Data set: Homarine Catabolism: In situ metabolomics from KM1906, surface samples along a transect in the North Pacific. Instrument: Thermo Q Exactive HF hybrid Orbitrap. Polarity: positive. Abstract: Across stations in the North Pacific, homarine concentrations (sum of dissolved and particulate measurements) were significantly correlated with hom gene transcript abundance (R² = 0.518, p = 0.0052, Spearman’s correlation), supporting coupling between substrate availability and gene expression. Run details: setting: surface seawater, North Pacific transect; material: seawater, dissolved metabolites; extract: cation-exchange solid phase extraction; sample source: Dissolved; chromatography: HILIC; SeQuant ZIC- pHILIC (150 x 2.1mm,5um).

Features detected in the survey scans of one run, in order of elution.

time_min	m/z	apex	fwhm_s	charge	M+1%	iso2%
9.98	211.097	1.8e4	39	-	-	-
9.98	226.035	1.8e4	41	-	-	-
9.98	213.094	1.6e4	25	-	-	-
9.99	216.067	1.8e4	60	-	-	-
9.99	156.102	1.5e4	9	-	-	-
10.01	236.149	6.4e4	17	-	-	-
10.01	122.060	1.6e4	7	-	-	-
10.01	487.080	1.6e4	12	-	-	-
10.03	104.107	5.3e4	42	-	-	-
10.03	136.039	2.5e4	6	-	-	-
10.03	266.101	2.0e4	77	-	-	-
10.03	137.082	2.0e4	31	-	-	-
10.03	304.248	1.9e4	120	-	-	-
10.03	174.998	1.5e4	15	-	-	-
10.04	291.965	2.0e4	9	-	-	-
10.04	422.870	1.8e4	64	-	-	-
10.04	227.274	1.7e4	29	-	-	-
10.04	164.971	1.6e4	11	-	-	-
10.04	108.045	1.5e4	21	-	-	-
10.04	299.067	1.5e4	9	-	-	-
10.04	268.250	1.5e4	7	-	-	-
10.06	239.026	3.7e4	16	-	-	-
10.06	257.037	3.4e4	17	-	-	-
10.06	375.888	2.4e4	12	-	-	-
10.06	151.112	1.8e4	122	-	-	-
10.06	456.883	1.7e4	43	-	-	-
10.06	318.896	1.6e4	43	-	-	-
10.06	297.973	1.5e4	14	-	-	-
10.06	202.144	1.5e4	14	-	-	-
10.07	154.050	6.0e4	12	-	-	-
10.07	125.096	2.3e4	55	-	-	-
10.07	170.154	1.6e4	9	-	-	-
10.12	276.995	1.6e4	13	-	-	-
10.14	430.025	1.6e4	5	-	-	-
10.14	148.039	1.6e4	9	-	-	-
10.15	130.134	1.5e4	17	-	-	-
10.15	136.062	1.5e4	21	-	-	-
10.15	170.118	1.5e4	8	-	-	-
10.17	218.139	1.6e4	20	-	-	-
10.17	183.102	1.6e4	60	-	-	-
10.17	211.048	1.5e4	10	-	-	-
10.17	198.128	1.4e4	28	-	-	-
10.20	141.114	5.9e4	167	-	-	-
10.20	107.967	3.6e4	110	-	-	-
10.20	162.076	2.7e4	20	-	-	-
10.21	205.068	2.4e4	21	-	-	-
10.21	72.045	1.5e4	25	-	-	-
10.23	261.144	1.8e4	57	-	-	-
10.23	160.982	1.7e4	16	-	-	-
10.23	354.939	1.7e4	30	-	-	-
10.23	155.118	1.5e4	16	-	-	-
10.24	357.099	1.7e4	76	-	-	-
10.28	90.056	5.2e4	21	-	-	-
10.28	200.092	1.9e4	18	-	-	-
10.28	369.135	1.5e4	26	-	-	-
10.28	229.199	1.4e4	12	-	-	-
10.29	141.955	4.0e4	19	-	-	-
10.29	159.076	2.7e4	14	-	-	-
10.29	227.274	1.8e4	27	-	-	-
10.29	367.072	1.5e4	11	-	-	-
10.31	181.011	7.4e4	9	-	-	-
10.31	73.040	1.6e4	9	-	-	-
10.31	390.965	1.6e4	33	-	-	-
10.31	130.123	1.5e4	8	-	-	-
10.32	176.139	2.6e4	17	-	-	-
10.34	106.053	1.8e4	41	-	-	-
10.39	97.017	7.4e4	120	-	-	-
10.39	120.066	3.0e4	26	-	-	-
10.40	234.918	4.1e4	70	-	-	-
10.40	304.900	1.6e4	38	-	-	-
10.40	140.980	1.4e4	27	-	-	-
10.42	223.038	2.7e4	18	-	-	-
10.42	360.852	2.0e4	31	-	-	-
10.42	291.069	1.8e4	67	-	-	-
10.42	124.100	1.8e4	22	-	-	-
10.42	392.960	1.6e4	50	-	-	-
10.42	248.164	1.6e4	35	-	-	-
10.42	416.374	1.5e4	5	-	-	-
10.45	267.002	4.2e4	17	-	-	-
10.45	240.065	2.3e4	14	-	-	-
10.45	380.859	1.5e4	17	-	-	-
10.45	476.891	1.5e4	18	-	-	-
10.46	203.103	2.9e4	31	-	-	-
10.46	211.097	1.6e4	30	-	-	-
10.49	245.021	3.2e4	16	-	-	-
10.49	294.877	1.9e4	46	-	-	-
10.49	209.154	1.5e4	8	-	-	-
10.51	174.113	1.5e4	39	-	-	-
10.53	176.092	4.2e4	50	-	-	-
10.53	479.865	2.8e4	20	-	-	-
10.53	475.894	2.1e4	89	-	-	-
10.53	151.097	1.6e4	64	-	-	-
10.53	381.298	1.4e4	18	-	-	-
10.54	158.081	1.6e4	22	-	-	-
10.57	210.076	2.0e4	11	-	-	-
10.57	73.085	1.5e4	47	-	-	-
10.59	120.056	6.4e4	18	-	-	-
10.59	137.057	6.0e4	9	-	-	-
10.59	69.045	5.0e4	15	-	-	-
10.59	111.067	4.0e4	126	-	-	-
10.59	86.097	3.2e4	16	-	-	-
10.59	97.051	2.8e4	17	-	-	-
10.59	144.081	2.6e4	12	-	-	-
10.59	120.081	2.0e4	11	-	-	-
10.59	369.135	1.9e4	49	-	-	-
10.59	84.081	1.9e4	15	-	-	-
10.59	274.894	1.8e4	66	-	-	-
10.59	134.097	1.5e4	5	-	-	-
10.60	97.040	7.8e4	24	-	-	-
10.60	96.045	7.5e4	28	-	-	-
10.60	159.022	4.3e4	7	-	-	-
10.60	123.056	4.0e4	11	-	-	-
10.60	91.051	3.6e4	32	-	-	-
10.60	107.061	3.2e4	13	-	-	-
10.60	73.040	2.5e4	20	-	-	-
10.60	206.103	2.2e4	17	-	-	-
10.60	136.062	2.1e4	23	-	-	-
10.60	102.067	1.7e4	35	-	-	-
10.60	135.067	1.6e4	26	-	-	-
10.60	111.081	1.6e4	45	-	-	-
10.62	124.039	3.2e4	13	-	-	-
10.62	375.887	1.7e4	42	-	-	-
10.64	234.134	2.7e4	9	-	-	-
10.64	106.066	2.3e4	12	-	-	-
10.64	106.075	2.1e4	85	-	-	-
10.64	269.044	1.7e4	15	-	-	-
10.64	164.981	1.5e4	33	-	-	-
10.64	186.197	1.5e4	17	-	-	-
10.64	314.147	1.4e4	41	-	-	-
10.65	122.060	1.8e4	59	-	-	-
10.65	300.977	1.8e4	53	-	-	-
10.65	340.349	1.8e4	56	-	-	-
10.65	84.045	1.7e4	9	-	-	-
10.65	185.117	1.7e4	10	-	-	-
10.65	140.143	1.5e4	37	-	-	-
10.65	73.066	1.4e4	59	-	-	-
10.67	250.129	2.1e4	22	-	-	-
10.67	116.053	1.8e4	7	-	-	-
10.67	129.091	1.5e4	16	-	-	-
10.68	155.118	1.6e4	37	-	-	-
10.70	122.072	2.2e4	66	-	-	-
10.70	122.007	1.7e4	62	-	-	-
10.70	188.128	1.7e4	32	-	-	-
10.70	183.102	1.7e4	8	-	-	-
10.70	248.164	1.5e4	20	-	-	-
10.71	147.074	2.3e4	12	-	-	-
10.71	189.985	1.6e4	17	-	-	-
10.71	198.128	1.5e4	8	-	-	-
10.71	154.086	1.4e4	38	-	-	-
10.73	250.047	2.4e4	6	-	-	-
10.73	279.975	2.2e4	14	-	-	-
10.73	174.994	1.9e4	35	-	-	-
10.73	325.033	1.8e4	7	-	-	-
10.73	154.025	1.7e4	13	-	-	-
10.74	214.004	4.4e4	15	-	-	-
10.74	215.038	3.8e4	14	-	-	-
10.74	252.144	3.7e4	16	-	-	-
10.74	129.041	3.2e4	15	-	-	-
10.74	183.161	2.9e4	94	-	-	-
10.74	178.123	2.5e4	90	-	-	-
10.74	249.013	2.2e4	10	-	-	-
10.74	329.280	2.0e4	30	-	-	-
10.74	369.958	1.8e4	16	-	-	-
10.74	256.165	1.8e4	13	-	-	-
10.74	222.113	1.7e4	16	-	-	-
10.74	198.149	1.6e4	50	-	-	-
10.76	171.074	3.8e4	13	-	-	-
10.76	385.099	1.9e4	14	-	-	-
10.76	272.143	1.8e4	9	-	-	-
10.76	212.165	1.6e4	65	-	-	-
10.76	303.051	1.5e4	6	-	-	-
10.76	213.093	1.4e4	23	-	-	-
10.79	132.043	3.7e4	15	-	-	-
10.79	139.075	1.4e4	36	-	-	-
10.81	110.072	6.5e4	52	-	-	-
10.81	77.039	3.2e4	58	-	-	-
10.81	384.403	2.5e4	30	-	-	-
10.81	105.034	2.2e4	44	-	-	-
10.81	143.107	1.8e4	51	-	-	-
10.81	217.004	1.6e4	10	-	-	-
10.81	170.154	1.5e4	43	-	-	-
10.81	216.067	1.4e4	17	-	-	-
10.82	529.928	2.2e4	19	-	-	-
10.82	106.051	1.4e4	8	-	-	-
10.84	124.100	1.8e4	11	-	-	-
10.84	156.102	1.8e4	10	-	-	-
10.84	211.097	1.7e4	36	-	-	-
10.84	109.065	1.7e4	25	-	-	-
10.84	130.123	1.5e4	31	-	-	-
10.85	179.074	6.7e4	13	-	-	-
10.85	213.074	3.0e4	17	-	-	-
10.85	201.038	2.7e4	20	-	-	-
10.85	92.071	2.3e4	27	-	-	-
10.85	227.272	1.9e4	23	-	-	-
10.85	288.290	1.5e4	47	-	-	-
10.85	131.082	1.5e4	11	-	-	-
10.85	147.080	1.5e4	15	-	-	-
10.87	158.081	1.6e4	52	-	-	-
10.87	304.900	1.5e4	11	-	-	-
10.88	94.042	2.9e4	22	-	-	-
